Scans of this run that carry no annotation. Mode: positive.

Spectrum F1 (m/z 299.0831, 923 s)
m/z (Th);norm. int.
145.0711;25
153.0710;5
181.0330;13
238.1521;7
239.1220;6
240.0840;6
243.0521;36
244.0190;8
255.0681;31
255.9491;12
271.0571;19
283.0451;30
284.0390;100
285.0270;22

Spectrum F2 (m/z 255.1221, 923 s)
m/z (Th);norm. int.
136.9201;66
145.0531;31
199.0820;87
209.1281;66
210.0171;17
211.1111;24
226.1091;47
227.0871;100
228.0310;22
237.1021;52
237.9751;18
239.0401;14
240.0551;14
241.0811;16

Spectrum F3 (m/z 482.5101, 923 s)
m/z (Th);norm. int.
177.1451;40
199.2231;50
221.1241;79
235.8040;22
243.2330;100
256.0410;28
265.2720;80
270.7921;61
273.8911;30
314.7901;23
343.8530;17
359.0141;30
467.6620;79
469.9880;12

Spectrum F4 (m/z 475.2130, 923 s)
m/z (Th);norm. int.
315.1821;18
331.0011;21
343.1350;31
387.2501;28
428.2130;23
429.2070;44
430.2350;47
431.1601;19
446.2971;78
447.2250;100
448.1581;43
456.2521;71
457.2061;98
458.2551;57

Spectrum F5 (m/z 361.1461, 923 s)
m/z (Th);norm. int.
263.0490;6
305.1731;9
306.3701;4
315.0290;8
317.1861;5
331.0771;100
332.2460;25
333.1121;62
334.0960;17
343.1730;10
344.1171;15

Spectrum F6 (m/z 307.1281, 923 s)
m/z (Th);norm. int.
160.0281;21
178.0791;5
188.0461;53
189.1031;4
206.0501;10
289.1440;100
290.1220;20

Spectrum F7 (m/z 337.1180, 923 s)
m/z (Th);norm. int.
262.9921;9
277.0760;6
281.1271;11
290.1271;14
291.1461;32
292.1941;8
293.1430;26
294.0630;17
308.1931;18
309.1660;47
310.0861;7
318.1721;11
319.0981;100
320.0630;31

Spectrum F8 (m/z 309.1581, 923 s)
m/z (Th);norm. int.
144.0761;10
160.0081;11
161.0371;11
162.0241;5
176.0951;4
188.0391;19
189.0641;26
197.0451;8
207.1661;5
265.1171;5
281.1060;8
290.0750;100
291.0960;20
291.9580;5

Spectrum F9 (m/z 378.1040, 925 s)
m/z (Th);norm. int.
247.1121;15
263.1151;100
264.0721;21
281.1291;8
291.0891;92
292.0500;19
309.0781;5
316.1201;28
317.1071;8
332.1380;7
350.0860;6
360.1081;8

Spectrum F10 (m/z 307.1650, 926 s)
m/z (Th);norm. int.
160.0581;21
178.0791;5
188.0790;52
189.0771;5
206.0581;9
280.0840;4
289.1161;100
290.0980;22

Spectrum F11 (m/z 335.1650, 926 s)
m/z (Th);norm. int.
130.0421;8
162.1120;11
237.0621;8
289.1451;27
290.2531;12
291.1220;14
292.1760;11
293.1051;54
294.0890;8
306.2090;15
307.1270;100
308.0650;12
316.1011;9
317.1490;32

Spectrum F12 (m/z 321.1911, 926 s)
m/z (Th);norm. int.
134.1390;11
144.1361;23
144.9990;6
162.0671;100
163.0690;7
174.1290;6
257.1551;8
275.1400;36
276.1351;10
285.2101;5
303.1660;67
304.1740;10

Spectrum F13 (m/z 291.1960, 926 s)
m/z (Th);norm. int.
263.2030;100
263.9930;21
281.1460;37
282.1150;5

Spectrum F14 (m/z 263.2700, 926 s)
m/z (Th);norm. int.
180.1701;8
205.2141;10
206.1300;100
207.0990;55
208.1090;12
217.1141;10
221.1250;15
233.1141;5
234.1531;14
235.1151;57
236.0851;18
245.1021;6

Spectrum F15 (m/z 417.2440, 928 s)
m/z (Th);norm. int.
267.1481;9
287.0421;14
303.1801;40
304.1550;12
321.1300;48
327.1421;12
361.0500;12
370.2291;11
372.2231;26
388.1541;69
389.1130;100
390.0981;13
398.2510;22
399.2231;48

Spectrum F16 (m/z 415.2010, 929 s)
m/z (Th);norm. int.
228.9471;12
230.1401;12
271.1501;15
284.0421;30
302.1880;14
344.2030;11
359.2271;27
369.1750;32
373.0791;15
373.9730;12
387.2350;41
388.1720;39
397.1371;100
398.2521;32

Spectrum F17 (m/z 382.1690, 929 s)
m/z (Th);norm. int.
198.0211;9
309.1421;6
325.1611;9
327.1420;41
328.1691;14
336.1100;5
353.0741;5
354.1951;15
355.0980;100
356.0930;22
363.1620;6
364.1430;73
365.1320;24

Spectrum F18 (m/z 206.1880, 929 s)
m/z (Th);norm. int.
150.0581;8
167.1541;12
178.0740;31
179.0481;32
180.1531;100
181.1781;6
188.1941;7
189.0690;14
190.0181;4
192.0620;26
203.0721;8

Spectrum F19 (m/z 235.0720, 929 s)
m/z (Th);norm. int.
180.0611;8
193.0321;11
205.1551;14
206.1020;100
207.0831;74
208.0791;20
217.1171;18

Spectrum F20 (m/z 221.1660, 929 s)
m/z (Th);norm. int.
166.0641;4
167.0671;5
192.1210;5
193.1401;95
194.1251;21
195.0641;12
203.0081;5
204.0960;5
207.0690;4
214.0521;9
215.0561;26
216.1011;100
217.0681;81
218.0730;16

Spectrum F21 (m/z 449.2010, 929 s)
m/z (Th);norm. int.
171.0881;21
279.1821;89
280.0991;13
290.1651;5
318.1591;100
319.1060;19
336.1671;19
403.1920;16
404.1450;6
431.2191;16

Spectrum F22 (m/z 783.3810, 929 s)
m/z (Th);norm. int.
482.1691;22
483.3371;37
484.2151;29
625.3231;58
640.4431;23
641.3370;62
652.1610;19
668.3661;35
669.2480;97
670.2891;27
740.4791;21
756.2730;23
765.2880;64
766.2610;100

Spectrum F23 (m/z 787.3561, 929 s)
m/z (Th);norm. int.
270.2070;14
298.1421;10
397.1650;26
510.3101;55
645.2231;30
654.4040;9
673.3000;100
719.9261;12
742.1121;8
750.8571;8
758.5261;10
768.3110;34
769.2910;32
770.1151;14

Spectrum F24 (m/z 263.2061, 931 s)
m/z (Th);norm. int.
180.1761;9
206.2020;100
207.1070;53
208.0920;12
217.1291;11
221.1470;15
233.1471;5
234.1581;14
235.1151;64
236.0600;18
245.0951;7

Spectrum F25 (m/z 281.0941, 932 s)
m/z (Th);norm. int.
222.1011;64
223.0770;24
235.1141;12
251.0771;22
252.0791;5
263.0980;100
264.0490;22

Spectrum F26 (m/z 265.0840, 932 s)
m/z (Th);norm. int.
182.0661;8
194.0640;10
206.1201;40
207.1300;56
208.0881;100
209.1091;36
219.1521;14
222.0730;8
223.1401;20
235.1331;18
236.1511;37
237.1281;68
238.1571;11
247.0791;11

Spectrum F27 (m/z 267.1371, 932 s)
m/z (Th);norm. int.
123.1621;22
135.0991;18
163.1580;100
169.1241;13
195.2261;22
196.1541;24
207.1291;20
209.1531;14
220.1770;15
237.1181;14
238.1021;22
239.0881;43
249.1340;12
252.1091;12

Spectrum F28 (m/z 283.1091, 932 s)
m/z (Th);norm. int.
195.9780;6
222.0791;15
223.0851;22
224.0821;44
225.1051;19
237.0031;14
251.1841;7
252.1621;7
253.0580;28
255.0291;17
262.9911;7
264.1291;19
265.0890;100
266.0701;15

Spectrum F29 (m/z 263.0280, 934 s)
m/z (Th);norm. int.
180.0541;9
205.1501;9
206.0881;100
207.1021;43
208.0761;10
217.0551;11
221.0690;13
232.1700;7
234.1051;15
235.0771;53
236.0580;14
245.0971;8

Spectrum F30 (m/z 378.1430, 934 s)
m/z (Th);norm. int.
247.1050;14
263.0800;100
264.1111;14
281.0731;8
291.1360;90
292.1681;20
316.1230;31
317.1181;11
332.1171;7
334.1941;5
350.1111;5
351.2910;4
360.0491;10

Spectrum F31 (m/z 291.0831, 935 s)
m/z (Th);norm. int.
263.0611;100
264.0620;10
281.1000;23

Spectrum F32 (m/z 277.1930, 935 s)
m/z (Th);norm. int.
148.1170;27
164.0620;32
178.0700;86
192.0441;52
206.0410;25
209.0221;36
221.0581;48
231.0841;50
232.1900;87
233.1680;33
249.1181;100
250.0761;58
259.2421;29
260.1541;66

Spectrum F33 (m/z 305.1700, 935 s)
m/z (Th);norm. int.
148.1050;15
242.1330;16
244.1670;19
259.1260;51
260.0391;55
262.2780;24
263.1630;20
268.1690;16
276.1551;70
277.1041;100
278.1331;43
286.1721;53
287.0771;50
288.1121;35

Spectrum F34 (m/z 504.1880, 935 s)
m/z (Th);norm. int.
333.1951;30
373.1450;45
374.1641;13
429.1091;39
457.2021;23
458.2131;22
459.2050;25
468.1970;44
475.1441;45
476.1911;100
477.2291;27
485.2031;68
486.2010;80
487.0941;21

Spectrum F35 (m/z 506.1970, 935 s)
m/z (Th);norm. int.
373.1511;17
374.1641;20
375.2791;22
390.1741;28
416.0891;18
430.1941;17
459.1400;22
460.2551;40
461.2100;20
469.2131;27
477.1681;62
478.0770;46
487.1831;100
488.2360;85

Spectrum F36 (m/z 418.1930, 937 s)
m/z (Th);norm. int.
213.1671;31
224.0351;16
347.1280;48
348.1890;100
360.1830;39
361.0821;22
369.9711;19
371.0880;31
372.0161;33
373.2100;16
389.2240;42
390.1770;24
399.1641;32
400.1270;39

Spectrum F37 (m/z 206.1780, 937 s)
m/z (Th);norm. int.
151.1041;4
167.0141;18
173.1320;4
176.1221;17
177.1401;12
178.0140;58
179.0420;56
180.0581;100
181.1601;8
188.0721;15
190.0671;7
191.0950;7
192.1121;33
203.1330;10

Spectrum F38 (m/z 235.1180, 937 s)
m/z (Th);norm. int.
180.0751;7
192.1381;5
193.1331;10
205.1451;13
206.0880;100
207.0571;77
208.0210;27
217.1000;15
218.0560;4

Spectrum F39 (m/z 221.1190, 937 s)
m/z (Th);norm. int.
163.9601;5
165.9581;4
174.0261;7
193.1411;53
194.1241;22
195.1170;8
203.1461;8
207.1390;5
214.0380;5
215.1611;21
216.0211;100
217.0661;49
218.0150;17

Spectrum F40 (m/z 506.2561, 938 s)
m/z (Th);norm. int.
233.1710;4
261.1631;6
318.1631;47
319.0710;8
336.1960;9
403.2300;70
404.2531;14
431.1570;100
432.1861;29
488.2471;7

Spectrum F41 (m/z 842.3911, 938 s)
m/z (Th);norm. int.
525.3771;5
599.3141;7
601.2670;6
627.2671;14
672.2441;6
714.3680;12
715.3710;6
729.3030;23
740.3571;11
797.4620;6
814.4050;38
815.3871;23
824.4020;100
825.3921;37

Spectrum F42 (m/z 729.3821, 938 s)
m/z (Th);norm. int.
514.1700;8
559.2310;6
599.3571;4
601.2950;5
616.2311;12
654.2850;5
658.3201;6
701.4321;33
702.3481;16
711.3231;100
712.2820;37

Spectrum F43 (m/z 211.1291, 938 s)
m/z (Th);norm. int.
167.0621;13
169.1011;70
170.1210;9
183.1431;5
193.0791;100
194.0831;13

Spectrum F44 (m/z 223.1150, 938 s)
m/z (Th);norm. int.
167.0711;100
168.0710;15
185.0961;15
194.1770;5
195.0591;34
196.0170;6
205.1001;6
206.0881;10

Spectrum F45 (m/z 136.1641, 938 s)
m/z (Th);norm. int.
80.0831;100
94.1180;5

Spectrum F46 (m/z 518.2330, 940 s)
m/z (Th);norm. int.
333.1761;11
387.1230;45
405.1691;16
429.1461;31
472.1431;24
473.2851;25
482.2211;80
483.2400;12
489.3130;14
490.1641;78
491.2111;18
499.2811;22
500.1841;100
501.2070;56

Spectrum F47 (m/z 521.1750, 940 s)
m/z (Th);norm. int.
404.1861;25
406.0670;22
408.2291;18
432.2370;23
433.1251;25
474.1521;43
475.2231;34
476.1561;36
485.3551;20
492.3081;58
493.2190;62
502.2211;85
503.1731;100
504.3101;19

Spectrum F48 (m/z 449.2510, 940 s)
m/z (Th);norm. int.
171.0461;26
279.1320;97
280.1821;14
290.2230;8
318.1260;100
319.0261;24
336.1510;20
403.2081;21
431.2201;22
432.1490;6

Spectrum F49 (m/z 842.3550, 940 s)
m/z (Th);norm. int.
359.0141;12
564.2460;38
565.2310;15
711.2801;12
778.4051;10
797.2731;14
798.3821;18
805.2460;11
806.8101;10
814.4271;25
815.3730;18
823.3060;46
824.4031;100
825.3771;32

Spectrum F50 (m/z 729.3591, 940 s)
m/z (Th);norm. int.
488.1380;4
582.2571;6
601.2751;12
616.3721;5
617.2961;4
701.3331;26
702.2451;9
711.3441;100
712.3290;35

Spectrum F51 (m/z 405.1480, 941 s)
m/z (Th);norm. int.
291.1091;29
292.0970;5
377.1960;100
378.0930;10
387.1301;17

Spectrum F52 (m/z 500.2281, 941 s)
m/z (Th);norm. int.
313.1020;6
355.0520;5
356.2350;13
369.2491;17
383.2110;12
454.1451;8
455.2060;7
457.2500;5
464.2761;17
469.1910;7
472.2161;34
473.2731;9
482.2090;100
483.1421;14

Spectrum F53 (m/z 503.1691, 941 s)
m/z (Th);norm. int.
291.0710;17
308.0950;28
387.2570;20
406.0621;38
454.1880;14
455.1251;14
456.1071;17
457.1880;36
458.2301;18
474.2060;48
475.1380;100
476.0820;24
484.2440;68
485.1731;63

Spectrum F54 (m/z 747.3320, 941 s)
m/z (Th);norm. int.
578.0690;24
614.1970;19
617.2341;26
632.2840;26
634.3860;26
650.4031;43
702.3070;41
711.2701;22
718.3630;29
719.3511;96
720.4590;30
728.3470;63
729.3480;100
730.3611;75

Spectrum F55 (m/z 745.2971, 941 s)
m/z (Th);norm. int.
557.2021;17
603.3401;27
630.2510;22
631.3441;49
682.3351;16
684.3921;20
699.2281;24
700.2060;18
709.2791;19
710.2470;14
717.2621;23
718.3460;16
727.2551;92
728.2631;100

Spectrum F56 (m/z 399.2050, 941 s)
m/z (Th);norm. int.
143.1021;16
170.9891;77
200.9760;8
229.0701;24
238.1421;10
284.0850;100
284.7801;7
286.1301;53
287.3430;16
327.0861;18
353.0420;11
371.2230;42
372.1840;12
380.1020;7

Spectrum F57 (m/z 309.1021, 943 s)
m/z (Th);norm. int.
291.0811;100
292.0600;32

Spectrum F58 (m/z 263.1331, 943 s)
m/z (Th);norm. int.
180.0891;8
205.1091;8
206.0841;100
207.0811;57
208.0601;11
217.1071;11
221.0511;13
233.1040;5
234.1111;16
235.0671;52
236.0851;21
245.1621;8

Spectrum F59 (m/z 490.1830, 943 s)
m/z (Th);norm. int.
281.0970;4
309.0981;23
327.1320;12
442.1560;100
443.1420;28
444.1570;25
445.1420;6
472.1800;42
473.1350;11

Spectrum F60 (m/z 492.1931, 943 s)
m/z (Th);norm. int.
309.1241;6
310.1071;12
327.0511;5
328.1230;6
442.1490;5
443.1360;100
444.1351;9
445.1840;23
473.1521;51

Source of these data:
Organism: Trichophyton erinacei
Instrument: Orbitrap Fusion
Run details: medium: Sabouraud dextrose broth; material: culture broth extract; extract: HP-20 resin, acetone eluate; strain: IMI 101051
Project: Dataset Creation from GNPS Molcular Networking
